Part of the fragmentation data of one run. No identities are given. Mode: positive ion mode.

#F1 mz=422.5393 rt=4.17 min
25-100%: 131.000	136.077	149.013	167.023	202.110 | 0-25%: 393.969

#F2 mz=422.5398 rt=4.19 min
25-100%: 131.001	149.012	167.024 | 0-25%: 297.487

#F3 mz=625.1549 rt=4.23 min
25-100%: 622.029 | 0-25%: 393.971	455.987	463.103	475.994	477.991	540.006	558.016	623.032

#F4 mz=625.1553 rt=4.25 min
25-100%: 622.030 | 0-25%: 393.971	455.987	463.103	475.994	477.990	540.006	558.017	623.032

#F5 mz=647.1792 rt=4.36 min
25-100%: 333.062	334.065	337.105 | 0-25%: 335.059	336.063	338.107

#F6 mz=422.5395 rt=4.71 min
25-100%: 131.001	149.012	167.023 | 0-25%: 112.993	311.948	393.974	415.984

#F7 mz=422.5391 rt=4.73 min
25-100%: 131.003	149.012	167.022 | 0-25%: 156.058	180.985	377.018	393.971

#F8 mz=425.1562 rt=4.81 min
25-100%: 131.002	149.012	167.024 | 0-25%: 112.990	289.939	373.960	393.970

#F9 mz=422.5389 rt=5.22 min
25-100%: 131.001	149.012	167.023 | 0-25%: 180.987	297.999	393.963	413.980	415.971

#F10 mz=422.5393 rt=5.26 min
25-100%: 131.000	149.012	167.021 | 0-25%: 112.994	180.982	331.953	413.980	415.976

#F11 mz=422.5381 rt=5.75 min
25-100%: 131.002	149.011	167.022 | 0-25%: 98.976	112.993	150.023	415.972

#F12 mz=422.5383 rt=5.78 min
25-100%: 131.003	149.011	167.024 | 0-25%: 134.999	269.942	308.990	331.956	393.968

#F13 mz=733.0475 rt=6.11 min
25-100%: 149.012	377.014	622.026	644.013 | 0-25%: 115.037	131.004	151.009	167.020	623.036	645.017

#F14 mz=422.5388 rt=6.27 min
25-100%: 131.002	149.012 | 0-25%: 98.976	100.991	112.990	167.023	331.953	351.962	393.965	413.979	415.977

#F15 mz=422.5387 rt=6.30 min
25-100%: 131.000	149.013	167.021 | 0-25%: 112.990	297.991	331.948

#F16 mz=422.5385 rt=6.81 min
25-100%: 131.001	149.013	167.021 | 0-25%: 56.969	98.974	116.985	119.003	134.997	150.016	185.951	269.940	299.996	331.961	373.964	393.966	413.982

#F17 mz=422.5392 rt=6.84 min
25-100%: 131.001	149.012	167.024 | 0-25%: 112.992	125.993	151.007	393.975	413.975

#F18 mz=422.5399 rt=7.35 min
25-100%: 131.001	149.012	167.024 | 0-25%: 98.972	112.991	119.002	162.982	321.145	351.965	393.967	413.981	415.974

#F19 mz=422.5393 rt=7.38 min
25-100%: 131.001	149.013	167.023 | 0-25%: 58.963	100.991	112.988	119.001	134.994	288.989	351.964	393.974

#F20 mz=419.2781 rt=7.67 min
25-100%: 419.279 | 0-25%: 131.001	149.009	167.021

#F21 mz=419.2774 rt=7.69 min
25-100%: 419.277 | 0-25%: 131.002	149.013	167.020	293.137	393.979

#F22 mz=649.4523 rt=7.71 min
25-100%: 337.105	649.450 | 0-25%: 338.108

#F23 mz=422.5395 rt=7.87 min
25-100%: 131.001	149.013	167.023 | 0-25%: 112.991	119.000	297.993	393.963	413.979	415.981

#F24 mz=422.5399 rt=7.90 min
25-100%: 131.002	149.012	167.023	393.972 | 0-25%: 112.990	351.968	413.985

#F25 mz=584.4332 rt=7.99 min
25-100%: 270.315 | 0-25%: 271.318	340.321	558.020

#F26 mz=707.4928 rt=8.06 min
25-100%: 707.491 | 0-25%: 337.107	365.136

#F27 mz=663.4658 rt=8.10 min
25-100%: 663.466 | 0-25%: 622.035

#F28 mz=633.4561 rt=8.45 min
25-100%: 633.455 | 0-25%: 633.262	633.343

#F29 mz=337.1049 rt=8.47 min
25-100%: 224.129	337.106 | 0-25%: 136.114	149.012	178.123	195.090	225.130

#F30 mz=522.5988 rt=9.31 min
25-100%: 479.267	522.597 | 0-25%: 381.331	480.277

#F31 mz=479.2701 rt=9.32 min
25-100%: 479.270 | 0-25%: 337.104

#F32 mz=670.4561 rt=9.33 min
25-100%: 670.456 | 0-25%: 622.028	667.409

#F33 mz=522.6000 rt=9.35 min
25-100%: 522.599 | 0-25%: 270.314	365.104

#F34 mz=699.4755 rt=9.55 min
25-100%: 699.477 | 0-25%: 698.973

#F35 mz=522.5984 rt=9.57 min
25-100%: 522.598 | 0-25%: 381.331

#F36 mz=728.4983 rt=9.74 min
25-100%: 337.107	728.498 | 0-25%: 338.106

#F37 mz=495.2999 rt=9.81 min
25-100%: 494.568	495.568 | 0-25%: 494.469	495.297

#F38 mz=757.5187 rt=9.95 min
25-100%: 184.071	757.517 | 0-25%: 175.135	337.101	389.254	755.450

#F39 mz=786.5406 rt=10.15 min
25-100%: 184.073	786.538 | 0-25%: 185.075	203.053	284.820	337.106	365.139	603.537	605.550

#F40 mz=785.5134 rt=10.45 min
25-100%: 184.074	785.514 | 0-25%: 185.081	203.050	337.107	591.367

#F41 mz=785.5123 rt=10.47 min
25-100%: 184.073	785.512 | 0-25%: 203.057	284.818	337.105	591.366	605.546	762.513

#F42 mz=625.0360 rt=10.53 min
25-100%: 622.029 | 0-25%: 475.994	477.989	540.006	558.017	623.032

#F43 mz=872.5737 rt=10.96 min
25-100%: 872.575 | 0-25%: 87.045	190.902	200.118	203.053	206.135	229.141	337.100	365.101	417.238	475.287	591.373	649.416	707.456	870.113

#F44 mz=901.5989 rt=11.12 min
25-100%: 901.599 | 0-25%: 200.120	337.101	359.201	417.244	475.291	533.333	591.360	649.416	707.447	765.498	814.528	881.577	899.114	899.629

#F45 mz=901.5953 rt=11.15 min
25-100%: 901.596 | 0-25%: 87.044	190.900	200.122	337.099	359.201	417.251	475.275	533.327	591.378	649.409	707.460	708.466	765.494	823.553	899.115

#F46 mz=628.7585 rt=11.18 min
25-100%: 628.759 | 0-25%: 158.964	190.903	337.108	371.245	409.261	563.382	625.295

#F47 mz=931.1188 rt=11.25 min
25-100%: 931.119 | 0-25%: 115.075	157.120	190.902	200.124	337.105	475.286	476.293	533.327	591.371	650.414	707.456	765.499	823.545	908.111	928.653	929.141

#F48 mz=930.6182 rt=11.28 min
25-100%: 930.617 | 0-25%: 87.043	99.080	157.126	175.131	200.118	229.146	337.101	417.247	475.283	533.329	591.363	649.414	707.450	765.496	881.583	928.142	928.638

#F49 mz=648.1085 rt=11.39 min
25-100%: 337.106	648.106 | 0-25%: 135.003	203.053	338.106	438.280	467.810

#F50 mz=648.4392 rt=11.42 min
25-100%: 337.104	648.440 | 0-25%: 135.004	337.046	338.104	438.287	447.294	525.347

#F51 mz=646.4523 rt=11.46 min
25-100%: 337.105 | 0-25%: 186.122	338.102	409.268	438.298	467.306	563.378	632.093	632.420

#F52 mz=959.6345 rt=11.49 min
25-100%: 959.638 | 0-25%: 87.044	99.079	117.089	157.124	200.122	233.173	417.246	475.291	533.335	591.368	707.458	765.505	766.496	823.542	881.577	957.167	957.643

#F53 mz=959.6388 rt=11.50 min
25-100%: 959.636 | 0-25%: 87.042	115.074	175.131	200.115	203.130	258.166	287.692	337.101	417.250	533.328	649.417	707.457	765.515	766.484	881.592	957.158	957.658

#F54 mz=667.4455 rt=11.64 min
25-100%: 667.446 | 0-25%: 135.001	337.113	452.287	481.310	651.775	652.105

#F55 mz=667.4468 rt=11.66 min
25-100%: 667.444 | 0-25%: 135.004	142.932	158.965	162.052	417.240	423.266	475.289	533.324	621.411	651.434	651.774	664.427

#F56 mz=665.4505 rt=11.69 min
25-100%: 135.005	158.963	337.102	438.288	447.290	467.305	475.302	481.307	568.872	592.376	651.768	652.108	663.474

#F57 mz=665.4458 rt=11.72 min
25-100%: 136.061	158.963	226.952	337.108	389.253	417.241	452.286	652.107	663.462 | 0-25%: 135.007	563.382

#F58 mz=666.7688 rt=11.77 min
25-100%: 135.002	495.262	551.331	666.766 | 0-25%: 80.950	158.967	390.255	439.198	447.291	467.321	475.292	607.386	651.768	663.448

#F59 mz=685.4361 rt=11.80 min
25-100%: 685.437 | 0-25%: 685.263

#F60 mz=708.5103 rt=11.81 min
25-100%: 365.137	495.268	551.328	552.336	607.391	608.398	663.454	664.460 | 0-25%: 337.106	366.134	439.205	496.267	553.326	609.403	664.398	665.467	705.474	708.511

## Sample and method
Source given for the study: food metagenome
Instrument: maXis
Preparation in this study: Standard global foodomics ethanol extraction; C18 reversed-phase UHPLC; Bruker maXis Impact QTOF, positive polarity LC-MS/MS.
Material: Lorimar 2013 Grenache, Syrah, 13.5% AV
Beverage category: syrah, red
Method: C18 RP-UHPLC, positive mode, Bruker maXis Impact
Extract: ethanol extraction
Project: GFOP beverage
Tags: food, beverage
Accession: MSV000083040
